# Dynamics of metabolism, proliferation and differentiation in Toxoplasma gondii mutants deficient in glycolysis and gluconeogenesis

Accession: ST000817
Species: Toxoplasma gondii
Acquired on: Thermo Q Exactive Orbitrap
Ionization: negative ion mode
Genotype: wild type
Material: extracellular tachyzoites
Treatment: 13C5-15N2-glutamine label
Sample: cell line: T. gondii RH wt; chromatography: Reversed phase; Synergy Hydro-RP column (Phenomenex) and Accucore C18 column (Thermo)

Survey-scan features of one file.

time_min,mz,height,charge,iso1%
16.56,383.143,3.6e4,-,-
16.56,229.144,3.6e4,-,-
16.56,166.832,3.5e4,-,-
16.57,166.050,3.7e4,-,-
16.58,298.247,6.8e4,-,-
16.58,333.220,4.0e4,-,-
16.58,252.852,3.7e4,-,-
16.58,219.984,4.1e4,-,-
16.58,215.128,3.8e4,-,-
16.59,267.197,5.4e4,-,-
16.59,162.019,3.8e4,-,-
16.59,691.530,3.4e4,-,-
16.60,170.943,3.7e4,-,-
16.60,193.086,3.7e4,-,-
16.60,383.353,3.6e4,-,-
16.60,134.894,3.4e5,-,-
16.60,218.817,5.5e4,-,-
16.60,394.976,4.4e4,-,-
16.60,215.092,3.5e4,-,-
16.61,132.922,7.9e4,-,-
16.61,335.901,3.9e4,-,-
16.61,179.055,3.6e4,-,-
16.62,644.560,4.5e4,-,-
16.62,179.034,4.4e4,-,-
16.62,266.804,3.8e4,-,-
16.62,489.154,3.6e4,-,-
16.62,398.230,3.8e4,-,-
16.63,617.369,5.6e4,-,-
16.63,589.336,5.5e4,-,-
16.63,280.826,4.5e4,-,-
16.63,321.244,4.2e4,-,-
16.63,348.098,3.7e4,-,-
16.63,184.991,5.0e4,-,-
16.63,494.296,4.9e4,-,-
16.63,337.142,3.8e4,-,-
16.63,211.134,3.7e4,-,-
16.63,137.917,3.7e4,-,-
16.64,213.113,5.1e4,-,-
16.64,119.975,3.9e4,-,-
16.64,313.239,1.0e5,-,-
16.64,182.988,5.8e4,-,-
16.64,132.922,5.1e4,-,-
16.65,383.328,8.3e4,-,-
16.65,674.951,4.7e4,-,-
16.65,592.283,4.5e4,-,-
16.65,194.988,3.4e4,-,-
16.65,372.125,1.2e5,-,-
16.65,406.290,3.6e4,-,-
16.65,381.276,3.5e4,-,-
16.66,257.212,5.7e4,-,-
16.66,782.490,3.7e4,-,-
16.66,327.127,1.8e5,-,-
16.66,225.113,4.4e4,-,-
16.66,314.047,4.0e4,-,-
16.66,780.490,3.8e4,-,-
16.67,397.227,1.3e5,-,-
16.67,129.018,1.0e5,-,-
16.67,132.922,7.0e4,-,-
16.67,253.145,4.1e4,-,-
16.67,644.559,4.0e4,-,-
16.67,789.551,4.0e4,-,-
16.67,181.071,3.6e4,-,-
16.67,243.196,2.3e5,1,15
16.67,227.201,8.6e4,-,-
16.67,346.101,8.5e4,-,-
16.67,494.297,4.2e4,-,-
16.67,179.071,3.8e4,-,-
16.67,147.029,3.5e4,-,-
16.68,421.227,8.0e4,-,-
16.68,444.973,5.7e4,-,-
16.68,257.176,3.6e4,-,-
16.69,455.295,5.2e4,-,-
16.69,683.596,4.3e4,-,-
16.69,228.798,4.1e4,-,-
16.69,249.150,3.5e4,-,-
16.69,296.890,3.5e4,-,-
16.69,225.149,3.4e4,-,-
16.70,601.310,4.8e4,-,-
16.70,270.798,3.9e4,-,-
16.70,503.343,3.5e4,-,-
16.70,215.009,4.1e4,-,-
16.70,215.129,3.9e4,-,-
16.71,572.120,3.9e4,-,-
16.71,505.212,3.5e4,-,-
16.72,168.989,5.7e4,-,-
16.72,416.339,5.0e4,-,-
16.72,115.003,3.9e4,-,-
16.72,144.991,3.5e4,-,-
16.72,351.158,3.5e4,-,-
16.72,569.329,4.2e4,-,-
16.72,133.013,3.6e4,-,-
16.72,197.118,3.4e4,-,-
16.73,285.207,3.8e4,-,-
16.73,763.541,3.5e4,-,-
16.73,194.837,3.5e4,-,-
16.73,277.145,1.2e5,-,-
16.74,215.009,5.0e4,-,-
16.74,295.095,4.0e4,-,-
16.74,893.494,3.7e4,-,-
16.74,406.289,3.7e4,-,-
16.74,101.980,3.8e4,-,-
16.74,202.908,3.6e4,-,-
16.74,218.817,3.5e4,-,-
16.75,676.967,5.0e4,-,-
16.75,179.879,4.9e4,-,-
16.75,252.852,4.0e4,-,-
16.75,491.151,3.8e4,-,-
16.75,272.078,3.5e4,-,-
16.75,697.292,5.4e4,-,-
16.75,364.005,5.4e4,-,-
16.75,166.050,3.5e4,-,-
16.75,592.282,3.5e4,-,-
16.76,180.989,3.8e4,-,-
16.76,137.035,3.5e4,-,-
16.77,423.261,4.5e4,-,-
16.77,125.023,3.7e4,-,-
16.77,889.575,6.3e4,-,-
16.77,699.374,3.7e4,-,-
16.78,288.102,3.4e4,-,-
16.78,124.954,4.0e4,-,-
16.79,709.403,1.0e5,1,41
16.79,132.922,8.9e4,-,-
16.79,150.889,6.9e4,-,-
16.79,227.129,3.8e4,-,-
16.79,794.952,3.8e4,-,-
16.79,229.144,3.7e4,-,-
16.80,413.339,4.2e4,-,-
16.80,524.186,3.7e4,-,-
16.80,683.596,3.6e4,-,-
16.80,107.955,3.5e4,-,-
16.80,153.868,6.8e4,-,-
16.80,268.801,6.6e4,-,-
16.80,691.530,5.6e4,-,-
16.81,838.545,4.8e4,-,-
16.81,155.034,3.5e4,-,-
16.82,497.292,1.7e5,1,36
16.82,582.308,5.9e4,-,-
16.82,162.019,4.1e4,-,-
16.82,243.160,3.9e4,-,-
16.82,288.102,3.5e4,-,-
16.82,593.278,4.5e4,-,-
16.82,115.003,3.7e4,-,-
16.83,135.044,3.6e4,-,-
16.83,656.961,3.6e4,-,-
16.83,428.303,4.3e4,-,-
16.83,197.081,4.2e4,-,-
16.83,345.930,3.9e4,-,-
16.84,129.018,1.0e5,-,-
16.84,521.276,6.0e4,-,-
16.84,533.269,5.2e4,-,-
16.84,246.055,4.8e4,-,-
16.84,211.134,3.7e4,-,-
16.84,564.342,3.5e4,-,-
16.84,435.252,4.0e4,-,-
16.84,270.798,3.9e4,-,-
16.85,219.984,5.1e4,-,-
16.85,165.040,5.4e4,-,-
16.85,814.562,3.4e4,-,-
16.85,407.293,5.0e4,-,-
16.85,285.244,4.2e4,-,-
16.86,494.296,5.6e4,-,-
16.86,230.986,4.9e4,-,-
16.86,281.166,3.8e4,-,-
16.86,139.006,2.9e5,-,-
16.86,212.979,4.8e4,-,-
16.86,125.023,3.6e4,-,-
16.87,361.167,3.6e4,-,-
16.87,446.209,3.7e4,-,-
16.87,127.003,3.5e4,-,-
16.89,135.030,4.3e4,-,-
16.89,494.306,7.2e4,-,-
16.89,423.261,4.3e4,-,-
16.89,166.050,4.3e4,-,-
16.89,451.131,3.9e4,-,-
16.89,542.354,3.6e4,-,-
16.89,481.302,3.5e4,-,-
16.89,410.163,3.5e4,-,-
16.89,699.498,5.0e4,-,-
16.89,201.149,4.1e4,-,-
16.89,306.180,3.9e4,-,-
16.89,387.157,3.9e4,-,-
16.89,680.957,3.6e4,-,-
16.89,215.092,3.5e4,-,-
16.89,789.551,3.5e4,-,-
16.89,337.142,3.4e4,-,-
16.90,455.295,6.3e4,-,-
16.90,534.202,3.9e4,-,-
16.90,211.097,3.7e4,-,-
16.90,150.888,6.9e4,-,-
16.90,589.135,6.7e4,-,-
16.90,578.355,5.1e4,-,-
16.90,854.592,4.3e4,-,-
16.90,280.983,3.9e4,-,-
16.91,168.989,5.9e4,-,-
16.91,851.565,4.8e4,-,-
16.91,264.837,3.7e4,-,-
16.91,132.922,1.3e5,-,-
16.91,701.558,9.2e4,1,52
16.91,390.315,8.4e4,-,-
16.91,507.388,3.9e4,-,-
